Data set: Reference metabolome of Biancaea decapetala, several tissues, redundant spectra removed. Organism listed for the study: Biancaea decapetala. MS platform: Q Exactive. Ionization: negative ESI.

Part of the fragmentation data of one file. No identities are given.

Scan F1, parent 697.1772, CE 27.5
59.0138 100%
60.0173 1%
61.9882 4%
121.0300 1%
171.1033 2%
209.0462 2%
289.1826 1%
593.1312 1%

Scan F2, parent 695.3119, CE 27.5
59.0138 100%
61.9883 1%
78.9590 8%
686.3330 1%
695.3111 40%

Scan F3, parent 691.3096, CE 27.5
61.9884 11%
78.9590 11%
83.0504 3%
116.9295 3%
122.0302 2%
125.0375 2%
152.9959 3%
163.1124 2%
183.0993 2%
196.8947 2%
207.1448 2%
209.1182 100%
210.1220 7%
227.1288 14%
253.0922 6%
445.2062 8%
691.3094 18%

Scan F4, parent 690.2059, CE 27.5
59.0138 1%
61.9883 16%
69.9403 1%
69.9443 1%
73.0294 1%
78.9590 7%
152.9957 5%
195.1388 1%
209.1184 6%
277.2170 1%
295.2278 3%
431.2196 1%
452.1487 2%
481.1484 4%
494.1559 1%
495.1678 10%
496.1705 2%
535.1624 1%
536.1693 2%
540.1674 2%
551.1940 30%
552.1976 7%
554.1828 2%
555.1913 1%
572.1562 2%
586.1729 2%
595.1844 2%
596.1882 1%
627.2097 100%
628.2123 27%
630.2144 2%
659.3566 5%

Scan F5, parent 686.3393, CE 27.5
61.9883 100%

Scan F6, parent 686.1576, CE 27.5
59.0137 1%
61.9883 100%
85.0297 1%
124.0168 1%
125.0246 2%
149.9964 1%
151.0040 1%
168.0061 3%
178.9989 1%
227.0353 1%
242.0223 2%
243.0298 11%
255.0297 3%
257.0456 2%
270.0184 2%
271.0248 14%
272.0295 1%
285.0407 6%
286.0480 2%
299.0197 17%
300.0258 5%
313.0358 1%
314.0431 34%
315.0499 11%
623.1614 60%
624.1635 9%

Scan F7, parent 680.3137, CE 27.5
61.9883 100%
69.4230 1%

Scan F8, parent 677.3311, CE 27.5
61.9883 8%
78.0800 3%
78.9591 100%
82.0717 4%
116.9281 4%
152.9959 55%
195.1391 9%
201.1136 29%
209.1183 61%
211.1340 56%
212.1376 5%
227.1306 6%
277.2163 6%
295.2277 29%
363.1199 7%
381.1323 12%
447.2208 7%
563.7123 4%
659.3574 25%
660.3586 5%

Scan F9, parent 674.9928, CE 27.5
59.0138 56%
61.9882 2%
90.9715 1%
132.9822 2%
174.9924 26%
192.9589 2%
201.0252 4%
217.0028 100%
218.0063 3%
359.0143 11%
360.0157 1%
374.9919 68%
375.9946 3%
517.0029 3%
532.9816 18%
533.9827 1%

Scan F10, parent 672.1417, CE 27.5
61.9883 4%
151.0036 5%
178.9985 2%
216.0413 1%
226.0261 2%
227.0346 2%
243.0294 8%
244.0362 1%
254.0217 2%
255.0298 22%
256.0329 2%
271.0247 52%
272.0304 4%
284.0315 1%
299.0182 1%
300.0275 100%
301.0325 14%
609.1459 97%
610.1489 13%

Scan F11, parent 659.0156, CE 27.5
59.0138 64%
90.9715 1%
132.9824 1%
157.0354 2%
174.9925 23%
192.9584 3%
201.0254 16%
217.0028 100%
218.0055 3%
343.0377 2%
359.0146 35%
360.0170 3%
374.9920 52%
375.9969 2%
517.0038 11%
518.0041 2%

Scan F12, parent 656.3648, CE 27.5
61.9883 100%
78.9592 2%
152.9962 1%
209.1188 1%
211.1334 2%
